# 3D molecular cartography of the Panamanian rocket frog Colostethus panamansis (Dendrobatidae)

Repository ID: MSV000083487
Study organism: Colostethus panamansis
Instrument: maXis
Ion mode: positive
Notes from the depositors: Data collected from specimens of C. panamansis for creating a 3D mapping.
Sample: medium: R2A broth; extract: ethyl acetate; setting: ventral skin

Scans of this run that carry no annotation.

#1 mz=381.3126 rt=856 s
112.074 11; 126.091 24; 178.087 6; 180.102 17; 206.114 19; 225.161 12; 234.111 37; 236.125 17; 263.136 7; 279.171 17; 291.171 78; 292.175 18; 336.229 100; 337.232 17

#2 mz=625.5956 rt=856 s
115.087 36; 347.306 8; 351.301 8; 357.319 8; 365.317 25; 366.297 7; 366.318 9; 383.326 12; 384.330 6; 477.990 6; 540.004 13; 622.030 100; 623.032 45; 624.040 10

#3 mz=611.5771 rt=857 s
115.087 100; 116.087 12; 133.101 13; 157.099 14; 159.070 12; 237.223 12; 305.298 9; 333.287 13; 351.304 60; 352.288 35; 357.310 11; 369.313 50; 370.320 13; 387.320 14

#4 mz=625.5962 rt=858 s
115.087 23; 351.303 5; 352.288 4; 365.315 12; 366.307 10; 383.326 9; 475.989 5; 477.990 5; 540.009 18; 541.012 6; 558.013 5; 622.031 100; 623.032 44; 624.035 9

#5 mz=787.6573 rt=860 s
366.300 10; 461.337 22; 509.354 13; 527.375 12; 703.560 100; 704.560 40; 705.553 23; 733.567 25; 734.565 13; 751.585 27; 752.591 10; 769.591 54; 770.600 20; 771.601 17

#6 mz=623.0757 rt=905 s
289.943 9; 331.953 11; 333.950 7; 351.958 10; 393.971 25; 413.975 14; 415.973 13; 455.987 21; 457.985 9; 475.993 26; 477.988 41; 540.005 100; 541.007 12; 558.016 35

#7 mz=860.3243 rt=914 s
127.039 12; 146.053 9; 163.065 34; 243.029 100; 325.115 36; 326.115 14; 405.078 63; 567.132 27; 568.128 9; 605.729 9; 729.181 27; 737.955 10; 763.570 12; 837.237 9

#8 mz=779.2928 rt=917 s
127.037 12; 138.057 11; 145.049 49; 163.059 28; 173.088 9; 200.055 9; 243.029 100; 244.036 9; 245.091 8; 325.114 19; 405.080 57; 567.137 32; 568.135 9; 729.180 21

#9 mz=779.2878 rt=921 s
145.047 24; 163.058 43; 187.110 16; 243.027 100; 261.044 10; 270.083 9; 325.111 31; 405.081 38; 406.077 13; 423.086 15; 567.129 25; 568.148 12; 607.489 9; 729.176 18

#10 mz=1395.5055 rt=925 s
186.092 10; 225.021 14; 243.028 50; 380.849 10; 405.083 100; 406.089 30; 567.130 45; 568.142 13; 729.184 14; 730.194 10; 891.216 12; 892.255 15; 1053.278 15; 1054.276 11

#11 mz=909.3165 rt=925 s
145.048 11; 225.020 9; 243.026 100; 244.033 8; 261.042 10; 403.074 9; 405.087 9; 479.189 7; 504.966 8; 579.050 7; 621.519 8; 687.581 7; 699.143 7; 709.592 7

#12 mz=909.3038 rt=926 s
97.028 8; 98.985 14; 118.089 7; 215.149 7; 225.016 8; 243.024 100; 315.025 7; 325.106 7; 405.079 23; 406.105 6; 532.941 8; 634.782 6; 749.610 8; 900.962 7
